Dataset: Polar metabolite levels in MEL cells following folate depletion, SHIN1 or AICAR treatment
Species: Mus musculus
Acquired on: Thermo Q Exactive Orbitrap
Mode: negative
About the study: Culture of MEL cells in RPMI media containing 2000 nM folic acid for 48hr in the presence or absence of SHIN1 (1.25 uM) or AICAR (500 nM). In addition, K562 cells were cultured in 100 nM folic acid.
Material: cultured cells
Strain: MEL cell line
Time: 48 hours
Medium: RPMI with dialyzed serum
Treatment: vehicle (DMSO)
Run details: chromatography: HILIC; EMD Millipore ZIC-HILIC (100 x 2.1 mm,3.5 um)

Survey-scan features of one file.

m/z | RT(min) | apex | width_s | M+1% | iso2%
121.029 | 0.13 | 1.3e5 | 41 | - | -
89.024 | 0.16 | 1.9e5 | 9 | - | -
116.959 | 0.28 | 2.4e5 | 23 | - | -
75.009 | 0.38 | 2.0e5 | 21 | - | -
232.924 | 0.53 | 1.4e5 | 6 | - | -
146.966 | 0.53 | 7.9e4 | 6 | - | -
96.977 | 0.58 | 1.7e5 | 6 | - | -
105.019 | 0.63 | 2.7e5 | 27 | - | -
96.977 | 0.71 | 1.7e5 | 6 | - | -
89.024 | 0.71 | 1.6e5 | 6 | - | -
116.959 | 0.76 | 2.1e5 | 30 | - | -
95.980 | 0.91 | 2.7e5 | 32 | - | -
75.009 | 0.94 | 1.8e5 | 17 | - | -
95.980 | 1.26 | 2.8e5 | 14 | - | -
105.019 | 1.26 | 2.7e5 | 11 | - | -
89.024 | 1.39 | 1.6e5 | 9 | - | -
116.959 | 1.44 | 1.8e5 | 21 | - | -
116.928 | 1.46 | 2.8e5 | 18 | - | -
232.924 | 1.49 | 1.8e5 | 6 | - | -
85.999 | 1.49 | 1.3e5 | 32 | - | -
146.966 | 1.49 | 1.2e5 | 6 | - | -
144.975 | 1.49 | 1.0e5 | 188 | - | -
745.504 | 1.64 | 6.3e5 | 10 | 59 | -
865.506 | 1.64 | 6.3e5 | 9 | 50 | -
76.970 | 1.64 | 4.1e5 | 23 | - | -
793.505 | 1.64 | 3.5e5 | 10 | 51 | -
867.519 | 1.64 | 2.8e5 | 9 | 43 | 17
791.490 | 1.64 | 2.7e5 | 10 | 51 | -
465.304 | 1.64 | 2.5e5 | 9 | 27 | -
771.522 | 1.64 | 2.5e5 | 12 | 62 | -
797.537 | 1.64 | 1.7e5 | 7 | 49 | -
817.505 | 1.64 | 1.5e5 | 10 | 54 | -
843.522 | 1.64 | 1.2e5 | 7 | 45 | -
769.506 | 1.64 | 1.2e5 | 9 | 58 | -
388.785 | 1.64 | 1.1e5 | 6 | 52 | -
580.363 | 1.64 | 1.1e5 | 9 | 60 | -
567.356 | 1.64 | 7.8e4 | 9 | 53 | -
717.474 | 1.64 | 6.8e4 | 7 | 40 | -
861.553 | 1.66 | 8.8e5 | 17 | 54 | -
887.567 | 1.66 | 8.4e5 | 19 | 50 | 27
808.516 | 1.66 | 7.2e5 | 10 | 45 | -
834.530 | 1.66 | 7.0e5 | 13 | - | -
760.518 | 1.66 | 6.5e5 | 19 | 40 | 49
909.552 | 1.66 | 6.3e5 | 12 | 55 | -
835.535 | 1.66 | 6.2e5 | 16 | 67 | 27
764.523 | 1.66 | 5.9e5 | 22 | 47 | -
732.484 | 1.66 | 5.5e5 | 16 | 39 | 10
911.567 | 1.66 | 5.2e5 | 13 | 50 | 26
945.358 | 1.66 | 5.1e5 | 10 | 60 | 20
859.538 | 1.66 | 5.1e5 | 14 | 44 | -
833.520 | 1.66 | 4.6e5 | 13 | - | -
786.533 | 1.66 | 4.6e5 | 17 | 45 | 37
782.501 | 1.66 | 4.4e5 | 13 | 56 | -
806.501 | 1.66 | 4.4e5 | 12 | 71 | -
810.533 | 1.66 | 4.2e5 | 13 | 40 | -
832.515 | 1.66 | 4.1e5 | 10 | - | -
784.517 | 1.66 | 4.0e5 | 14 | 49 | -
857.522 | 1.66 | 3.1e5 | 13 | 46 | -
881.522 | 1.66 | 2.9e5 | 10 | 47 | -
719.489 | 1.66 | 2.3e5 | 10 | 70 | -
907.537 | 1.66 | 2.1e5 | 12 | 62 | -
403.753 | 1.66 | 1.6e5 | 10 | 43 | -
463.264 | 1.66 | 1.5e5 | 10 | 72 | -
379.753 | 1.66 | 1.5e5 | 13 | 51 | -
812.548 | 1.66 | 1.4e5 | 19 | 44 | 28
416.761 | 1.66 | 1.4e5 | 10 | 56 | -
462.256 | 1.66 | 1.2e5 | 12 | 75 | -
392.761 | 1.66 | 1.2e5 | 16 | - | -
415.753 | 1.66 | 1.0e5 | 10 | 59 | -
391.753 | 1.66 | 9.9e4 | 12 | 41 | -
780.486 | 1.66 | 9.7e4 | 10 | 42 | -
404.760 | 1.66 | 8.8e4 | 16 | 66 | -
581.371 | 1.66 | 8.3e4 | 9 | 59 | -
855.507 | 1.66 | 7.8e4 | 10 | 85 | -
873.553 | 1.66 | 7.0e4 | 20 | 63 | -
758.501 | 1.69 | 4.0e5 | 17 | 43 | -
473.282 | 1.69 | 3.6e5 | 10 | 34 | -
697.294 | 1.69 | 2.8e5 | 9 | 36 | -
736.495 | 1.69 | 2.2e5 | 16 | 40 | -
449.249 | 1.69 | 1.4e5 | 10 | 51 | -
713.012 | 1.69 | 1.4e5 | 9 | - | -
365.737 | 1.69 | 1.2e5 | 16 | - | -
684.265 | 1.69 | 1.2e5 | 12 | - | -
800.992 | 1.69 | 9.7e4 | 7 | - | -
402.745 | 1.69 | 9.4e4 | 10 | 51 | -
390.745 | 1.69 | 9.3e4 | 14 | - | -
365.342 | 1.71 | 3.6e5 | 13 | 27 | -
367.358 | 1.71 | 2.0e5 | 16 | 33 | -
313.078 | 1.71 | 1.8e5 | 16 | - | -
381.232 | 1.71 | 1.2e5 | 13 | - | -
393.374 | 1.71 | 8.9e4 | 10 | - | -
378.745 | 1.71 | 7.9e4 | 17 | - | -
417.768 | 1.71 | 7.8e4 | 13 | - | -
339.200 | 1.73 | 5.5e5 | 13 | 24 | -
337.205 | 1.73 | 2.4e5 | 11 | 19 | -
842.559 | 1.73 | 2.0e5 | 20 | 45 | -
712.296 | 1.73 | 9.7e4 | 12 | 43 | -
311.295 | 1.73 | 9.5e4 | 13 | - | -
339.327 | 1.73 | 9.5e4 | 16 | - | -
534.488 | 1.73 | 8.0e4 | 14 | - | -
